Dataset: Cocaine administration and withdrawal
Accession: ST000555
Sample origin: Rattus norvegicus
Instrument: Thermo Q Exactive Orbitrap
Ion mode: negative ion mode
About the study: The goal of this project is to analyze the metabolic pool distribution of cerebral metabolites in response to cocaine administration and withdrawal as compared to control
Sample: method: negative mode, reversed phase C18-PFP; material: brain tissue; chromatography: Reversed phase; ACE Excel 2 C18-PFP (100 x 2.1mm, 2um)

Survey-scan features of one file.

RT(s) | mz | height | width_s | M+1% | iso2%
313 | 498.6 | 8.1e3 | 2 | - | -
313 | 169.2 | 7.9e3 | 5 | - | -
313 | 607.1 | 7.9e3 | 3 | - | -
313 | 925.7 | 7.7e3 | 5 | - | -
313 | 624.5 | 7.3e3 | 2 | - | -
313 | 358.3 | 7.1e3 | 6 | - | -
313 | 529.3 | 7.0e3 | 3 | - | -
313 | 804.6 | 6.6e3 | 6 | - | -
313 | 897.2 | 6.4e3 | 3 | - | -
313 | 793.4 | 5.6e3 | 3 | - | -
313 | 339.4 | 3.3e4 | 8 | - | -
313 | 403.2 | 2.6e4 | 2 | 34 | -
313 | 950.9 | 1.5e4 | 2 | - | -
313 | 355.3 | 1.3e4 | 4 | - | -
313 | 840.5 | 1.2e4 | 2 | 82 | -
313 | 582.3 | 1.2e4 | 3 | 43 | -
313 | 847.5 | 1.1e4 | 5 | - | -
313 | 733.0 | 1.1e4 | 2 | 70 | -
313 | 315.2 | 1.0e4 | 4 | - | -
313 | 627.2 | 1.0e4 | 4 | - | -
313 | 799.6 | 8.6e3 | 3 | - | -
313 | 953.7 | 7.8e3 | 5 | - | -
313 | 550.5 | 7.8e3 | 4 | 49 | -
313 | 420.3 | 7.4e3 | 6 | - | -
313 | 207.0 | 6.6e3 | 4 | - | -
313 | 981.5 | 5.8e3 | 6 | - | -
313 | 381.0 | 3.6e4 | 2 | 28 | -
313 | 451.0 | 3.2e4 | 2 | - | -
313 | 371.1 | 2.0e4 | 1 | - | -
313 | 831.2 | 1.4e4 | 3 | - | -
313 | 370.5 | 1.3e4 | 2 | - | -
313 | 373.3 | 1.2e4 | 3 | - | -
313 | 645.5 | 1.2e4 | 3 | - | -
313 | 464.5 | 1.1e4 | 3 | - | -
313 | 365.2 | 1.0e4 | 7 | - | -
313 | 309.2 | 9.7e3 | 4 | - | -
313 | 557.1 | 9.1e3 | 2 | - | -
313 | 405.3 | 8.9e3 | 4 | - | -
313 | 836.5 | 7.7e3 | 3 | - | -
313 | 904.8 | 7.6e3 | 3 | - | -
313 | 797.6 | 7.4e3 | 3 | 77 | -
313 | 485.2 | 6.9e3 | 5 | - | -
313 | 724.4 | 6.8e3 | 2 | - | -
313 | 735.4 | 6.5e3 | 2 | - | -
313 | 566.5 | 5.9e3 | 6 | - | -
314 | 868.1 | 3.4e4 | 3 | - | -
314 | 685.2 | 2.9e4 | 2 | - | -
314 | 439.4 | 2.2e4 | 3 | - | -
314 | 357.1 | 2.1e4 | 3 | - | -
314 | 861.1 | 1.9e4 | 4 | - | -
314 | 859.7 | 1.6e4 | 4 | - | -
314 | 792.0 | 1.3e4 | 5 | - | -
314 | 158.3 | 1.3e4 | 2 | - | -
314 | 584.1 | 1.2e4 | 2 | - | -
314 | 121.1 | 1.1e4 | 2 | - | -
314 | 786.6 | 1.0e4 | 5 | - | -
314 | 413.2 | 1.0e4 | 3 | - | -
314 | 411.4 | 8.2e3 | 2 | - | -
314 | 522.3 | 8.0e3 | 3 | - | -
314 | 924.8 | 7.4e3 | 6 | - | -
314 | 481.4 | 7.4e3 | 9 | - | -
314 | 886.7 | 7.3e3 | 7 | - | -
314 | 545.2 | 6.2e3 | 5 | - | -
314 | 637.7 | 5.7e3 | 3 | - | -
314 | 441.3 | 3.8e4 | 1 | - | -
314 | 473.8 | 3.2e4 | 2 | - | -
314 | 461.4 | 2.7e4 | 4 | - | -
314 | 442.4 | 2.3e4 | 3 | - | -
314 | 963.1 | 1.9e4 | 5 | - | -
314 | 465.1 | 1.9e4 | 3 | - | -
314 | 113.0 | 1.8e4 | 2 | - | -
314 | 512.5 | 1.6e4 | 3 | - | -
314 | 448.8 | 1.6e4 | 3 | - | -
314 | 843.3 | 1.3e4 | 5 | - | -
314 | 578.5 | 1.2e4 | 1 | - | -
314 | 742.6 | 1.1e4 | 2 | - | -
314 | 581.1 | 1.0e4 | 1 | - | -
314 | 525.0 | 9.8e3 | 3 | - | -
314 | 376.2 | 9.4e3 | 3 | - | -
314 | 703.5 | 9.4e3 | 6 | - | -
314 | 548.5 | 9.0e3 | 3 | - | -
314 | 668.8 | 8.4e3 | 3 | - | -
314 | 891.8 | 8.3e3 | 4 | - | -
314 | 979.5 | 8.2e3 | 3 | - | -
314 | 752.2 | 7.7e3 | 3 | - | -
314 | 692.2 | 6.6e3 | 3 | - | -
314 | 695.6 | 6.0e3 | 9 | - | -
314 | 576.2 | 6.0e3 | 1 | - | -
315 | 428.3 | 2.7e4 | 3 | - | -
315 | 462.3 | 2.2e4 | 4 | - | -
315 | 656.6 | 2.1e4 | 2 | - | -
315 | 875.4 | 2.0e4 | 5 | - | -
315 | 630.5 | 1.7e4 | 4 | - | -
315 | 231.1 | 1.5e4 | 3 | - | -
315 | 516.4 | 1.5e4 | 1 | - | -
315 | 340.4 | 1.4e4 | 5 | - | -
315 | 567.6 | 1.4e4 | 3 | 32 | -
315 | 891.3 | 1.3e4 | 3 | - | -
315 | 758.3 | 1.2e4 | 5 | - | -
315 | 347.3 | 1.2e4 | 8 | - | -
315 | 525.9 | 1.1e4 | 3 | - | -
315 | 477.2 | 1.1e4 | 6 | - | -
315 | 828.6 | 1.1e4 | 4 | - | -
315 | 419.1 | 1.0e4 | 4 | - | -
315 | 833.3 | 1.0e4 | 10 | 74 | -
315 | 507.3 | 9.8e3 | 2 | - | -
315 | 946.4 | 8.9e3 | 4 | 75 | -
315 | 574.6 | 8.9e3 | 3 | - | -
315 | 549.2 | 7.8e3 | 2 | - | -
315 | 899.2 | 7.2e3 | 4 | - | -
315 | 423.1 | 6.9e3 | 4 | - | -
315 | 693.6 | 6.7e3 | 4 | - | -
315 | 865.2 | 6.6e3 | 2 | - | -
315 | 827.4 | 6.6e3 | 3 | - | -
315 | 310.4 | 3.6e4 | 2 | - | -
315 | 258.9 | 2.9e4 | 1 | - | -
315 | 712.4 | 1.9e4 | 6 | - | -
315 | 737.6 | 1.9e4 | 2 | - | -
315 | 337.2 | 1.7e4 | 5 | - | -
315 | 655.3 | 1.6e4 | 1 | - | -
315 | 429.0 | 1.6e4 | 4 | 24 | -
315 | 321.3 | 1.5e4 | 4 | - | -
315 | 842.0 | 1.4e4 | 7 | - | -
315 | 440.2 | 1.3e4 | 2 | - | -
315 | 770.7 | 1.3e4 | 2 | - | -
315 | 740.6 | 1.3e4 | 6 | - | -
315 | 546.8 | 1.2e4 | 2 | - | -
315 | 917.8 | 1.2e4 | 3 | - | -
315 | 387.4 | 1.1e4 | 2 | - | -
315 | 880.2 | 1.0e4 | 8 | - | -
315 | 454.3 | 9.3e3 | 5 | - | -
315 | 825.1 | 7.2e3 | 2 | - | -
315 | 599.4 | 6.6e3 | 3 | - | -
315 | 782.9 | 6.1e3 | 3 | - | -
315 | 909.4 | 6.0e3 | 3 | - | -
315 | 427.2 | 2.7e4 | 3 | - | -
315 | 386.0 | 1.8e4 | 2 | - | -
315 | 472.8 | 1.7e4 | 3 | - | -
315 | 796.0 | 1.5e4 | 3 | - | -
315 | 632.4 | 1.1e4 | 5 | - | -
315 | 341.3 | 1.1e4 | 3 | - | -
315 | 452.4 | 1.1e4 | 2 | - | -
315 | 881.9 | 9.7e3 | 4 | - | -
315 | 914.5 | 9.1e3 | 2 | - | -
315 | 870.9 | 8.1e3 | 3 | - | -
315 | 588.8 | 8.0e3 | 4 | - | -
315 | 757.6 | 7.1e3 | 2 | - | -
316 | 648.0 | 1.2e4 | 2 | - | -
316 | 885.7 | 1.0e4 | 6 | - | -
316 | 743.7 | 1.0e4 | 4 | 55 | -
316 | 884.4 | 9.7e3 | 3 | - | -
316 | 812.0 | 7.7e3 | 3 | - | -
316 | 335.1 | 7.1e3 | 3 | - | -
316 | 857.4 | 7.0e3 | 7 | - | -
316 | 510.5 | 6.3e3 | 2 | - | -
316 | 383.1 | 2.6e4 | 2 | - | -
316 | 359.3 | 1.9e4 | 4 | - | -
316 | 385.2 | 1.8e4 | 3 | - | -
316 | 873.4 | 1.7e4 | 2 | - | -
316 | 889.9 | 1.4e4 | 3 | - | -
316 | 800.1 | 1.3e4 | 6 | - | -
316 | 682.9 | 1.3e4 | 2 | 64 | -
316 | 857.9 | 1.2e4 | 3 | - | -
316 | 843.0 | 1.2e4 | 3 | 48 | -
316 | 738.5 | 1.1e4 | 3 | - | -
316 | 629.1 | 8.9e3 | 2 | - | -
316 | 863.4 | 8.3e3 | 3 | - | -
316 | 527.3 | 8.0e3 | 3 | - | -
316 | 824.1 | 7.8e3 | 3 | - | -
316 | 379.3 | 7.1e3 | 3 | - | -
316 | 631.3 | 6.6e3 | 2 | - | -
316 | 173.0 | 5.8e3 | 3 | - | -
316 | 672.5 | 5.7e3 | 5 | - | -
316 | 716.5 | 3.6e4 | 3 | - | -
316 | 645.3 | 3.5e4 | 2 | - | -
316 | 373.0 | 2.9e4 | 4 | - | -
316 | 396.2 | 2.5e4 | 3 | - | -
316 | 309.2 | 1.8e4 | 3 | - | -
316 | 889.3 | 1.7e4 | 2 | - | -
316 | 903.5 | 1.6e4 | 3 | - | -
316 | 731.8 | 1.1e4 | 2 | - | -
316 | 836.6 | 9.4e3 | 2 | - | -
316 | 456.4 | 9.3e3 | 2 | - | -
316 | 190.3 | 9.2e3 | 2 | - | -
316 | 856.9 | 8.9e3 | 2 | - | -
316 | 704.3 | 8.6e3 | 2 | - | -
316 | 849.8 | 8.1e3 | 4 | - | -
316 | 778.3 | 7.4e3 | 2 | - | -
316 | 475.3 | 6.6e3 | 4 | - | -
316 | 625.1 | 6.4e3 | 2 | - | -
316 | 814.4 | 6.2e3 | 5 | - | -
316 | 868.5 | 6.1e3 | 3 | - | -
316 | 794.2 | 6.0e3 | 3 | - | -
316 | 923.2 | 5.9e3 | 4 | - | -
317 | 606.7 | 2.8e4 | 1 | - | -
317 | 269.3 | 2.6e4 | 4 | - | -
317 | 728.9 | 1.9e4 | 4 | - | -
317 | 876.2 | 1.9e4 | 3 | - | -
317 | 564.1 | 1.4e4 | 4 | - | -
317 | 324.4 | 1.4e4 | 2 | - | -
